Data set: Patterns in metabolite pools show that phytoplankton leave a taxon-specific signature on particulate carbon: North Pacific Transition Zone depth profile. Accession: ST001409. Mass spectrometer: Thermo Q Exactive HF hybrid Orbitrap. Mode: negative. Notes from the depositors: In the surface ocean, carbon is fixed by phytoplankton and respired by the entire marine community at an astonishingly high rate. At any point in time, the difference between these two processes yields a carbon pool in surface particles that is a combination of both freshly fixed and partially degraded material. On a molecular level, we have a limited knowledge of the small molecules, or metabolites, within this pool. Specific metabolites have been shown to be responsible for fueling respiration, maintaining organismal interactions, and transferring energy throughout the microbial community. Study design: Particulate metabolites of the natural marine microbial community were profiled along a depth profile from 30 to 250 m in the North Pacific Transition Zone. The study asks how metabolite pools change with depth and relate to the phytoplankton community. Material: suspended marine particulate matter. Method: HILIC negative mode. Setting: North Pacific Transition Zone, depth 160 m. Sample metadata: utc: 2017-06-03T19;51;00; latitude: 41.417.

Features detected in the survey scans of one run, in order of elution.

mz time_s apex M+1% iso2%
624.996 653 1.9e5 - -
130.956 653 1.8e5 - -
519.988 653 1.3e5 - -
542.495 653 1.1e5 - -
594.500 653 1.1e5 - -
784.005 653 7.4e4 - -
132.953 653 7.4e4 - -
403.945 653 6.7e4 - -
402.946 653 6.6e4 - -
572.991 653 6.4e4 53 -
651.497 653 6.3e4 - -
404.944 653 6.0e4 - -
691.307 653 5.8e4 - -
386.481 653 5.7e4 - -
540.498 653 5.5e4 - -
486.496 653 5.5e4 - -
360.978 653 5.5e4 - -
755.507 653 5.4e4 - -
759.501 653 4.8e4 - -
234.899 653 4.2e4 - -
401.948 653 3.9e4 - -
405.942 653 3.8e4 - -
324.440 653 3.3e4 - -
490.991 653 3.3e4 - -
254.971 653 3.2e4 - -
208.935 654 9.2e4 - -
413.981 654 7.7e4 - -
675.003 654 7.6e4 65 -
359.979 654 7.5e4 - -
238.893 654 6.4e4 - -
433.493 654 5.5e4 - -
694.336 654 5.4e4 - -
549.997 654 4.2e4 - -
742.979 654 3.1e4 - -
457.947 654 3.0e4 - -
286.912 654 2.9e4 - -
70.934 654 2.4e4 - -
240.883 654 2.3e4 - -
70.956 654 2.3e4 - -
377.443 654 2.1e4 - -
148.863 655 3.5e5 - -
327.486 655 3.2e5 - -
127.943 655 2.7e5 - -
136.880 655 2.4e5 - -
840.005 655 1.5e5 - -
835.346 655 1.2e5 - -
550.663 655 1.1e5 - -
481.324 655 8.0e4 - -
277.478 655 7.4e4 - -
130.861 655 5.1e4 - -
130.504 655 4.7e4 - -
656.670 655 4.2e4 - -
733.997 655 4.1e4 - -
411.319 655 4.0e4 - -
479.326 655 3.8e4 - -
141.972 655 3.5e4 - -
689.975 655 3.1e4 - -
141.918 655 2.6e4 - -
170.833 655 2.3e4 - -
694.668 656 2.9e5 21 85
694.003 656 2.6e5 - -
490.490 656 2.5e5 - -
383.485 656 2.4e5 - -
435.490 656 1.9e5 - -
496.995 656 1.9e5 - -
332.479 656 1.7e5 - -
658.002 656 1.4e5 - -
427.654 656 1.4e5 - -
658.668 656 1.2e5 - -
678.997 656 1.2e5 - -
764.673 656 1.1e5 - -
480.657 656 1.0e5 - -
326.488 656 9.3e4 - -
835.511 656 6.7e4 - -
643.662 656 6.6e4 - -
586.665 656 6.5e4 - -
642.996 656 6.2e4 - -
589.327 656 6.2e4 - -
836.509 656 6.1e4 - -
588.661 656 5.9e4 - -
462.325 656 5.9e4 - -
447.320 656 5.7e4 - -
839.505 656 5.6e4 - -
463.655 656 5.4e4 - -
227.570 656 5.3e4 - -
607.661 656 5.2e4 - -
837.675 656 5.1e4 - -
461.659 656 4.5e4 - -
733.332 656 4.2e4 - -
511.999 656 4.2e4 - -
210.932 656 3.5e4 - -
495.663 656 2.9e4 - -
498.992 657 3.7e5 15 46
381.488 657 1.9e5 - -
110.916 657 1.8e5 - -
516.659 657 1.5e5 - -
659.999 657 1.1e5 36 -
445.323 657 1.0e5 - -
783.673 657 9.8e4 - -
479.992 657 8.3e4 - -
766.671 657 8.0e4 - -
605.663 657 7.5e4 - -
623.329 657 7.2e4 - -
443.991 657 6.6e4 - -
464.321 657 6.6e4 - -
519.322 657 6.6e4 - -
443.325 657 5.4e4 - -
748.338 657 4.8e4 - -
128.918 657 4.2e4 - -
569.662 657 2.7e4 - -
164.839 657 2.5e4 - -
497.661 658 3.2e5 17 95
696.000 658 3.1e5 17 28
838.008 658 3.0e5 48 -
838.673 658 2.3e5 - -
693.337 658 1.9e5 - -
677.665 658 1.3e5 - -
785.669 658 1.3e5 - -
766.005 658 1.2e5 - -
552.660 658 1.2e5 - -
784.339 658 1.1e5 - -
445.988 658 1.1e5 - -
446.654 658 1.1e5 - -
551.995 658 1.1e5 - -
768.003 658 1.0e5 - -
481.990 658 9.4e4 - -
802.672 658 9.4e4 - -
730.669 658 9.4e4 - -
837.506 658 9.3e4 - -
409.321 658 9.1e4 - -
800.009 658 8.8e4 - -
518.656 658 8.7e4 - -
729.340 658 8.6e4 - -
428.986 658 8.3e4 - -
304.978 658 7.9e4 - -
459.995 658 7.9e4 - -
803.339 658 7.6e4 - -
820.340 658 7.4e4 - -
819.674 658 7.4e4 - -
787.001 658 7.3e4 - -
642.332 658 7.2e4 - -
429.651 658 7.1e4 - -
661.330 658 7.0e4 - -
587.330 658 6.7e4 - -
483.321 658 6.2e4 - -
589.992 658 5.9e4 - -
625.328 658 5.8e4 - -
514.662 658 5.5e4 - -
229.956 658 5.5e4 - -
749.004 658 5.3e4 - -
639.002 658 5.2e4 - -
836.342 658 5.1e4 - -
690.641 658 4.6e4 - -
747.672 658 4.3e4 - -
763.341 658 3.9e4 - -
787.667 658 3.6e4 - -
392.985 658 3.2e4 - -
644.328 658 3.0e4 - -
72.930 658 2.3e4 - -
498.326 659 3.6e5 17 65
357.982 659 3.3e5 - -
515.994 659 3.2e5 43 85
127.943 659 2.9e5 - -
695.334 659 2.6e5 19 50
837.342 659 2.2e5 23 73
410.985 659 1.8e5 - -
437.487 659 1.7e5 - -
426.988 659 1.4e5 - -
517.325 659 1.3e5 - -
730.004 659 1.3e5 40 72
659.332 659 1.3e5 - -
426.323 659 1.2e5 - -
692.671 659 1.2e5 24 -
660.664 659 1.2e5 - -
551.329 659 1.2e5 - -
428.320 659 1.1e5 - -
765.339 659 1.1e5 - -
385.482 659 1.1e5 - -
380.490 659 1.0e5 - -
640.999 659 1.0e5 - -
553.326 659 1.0e5 - -
677.001 659 9.9e4 - -
501.654 659 9.4e4 - -
496.329 659 9.2e4 - -
786.336 659 8.7e4 - -
840.670 659 8.5e4 - -
444.657 659 8.3e4 - -
275.481 659 8.3e4 - -
675.669 659 8.2e4 - -
678.332 659 8.0e4 - -
493.486 659 7.6e4 - -
695.001 659 7.3e4 - -
641.666 659 7.2e4 - -
515.328 659 7.2e4 - -
606.329 659 7.1e4 - -
692.005 659 6.3e4 - -
804.005 659 6.3e4 - -
639.669 659 5.9e4 - -
781.676 659 5.6e4 - -
679.662 659 5.1e4 - -
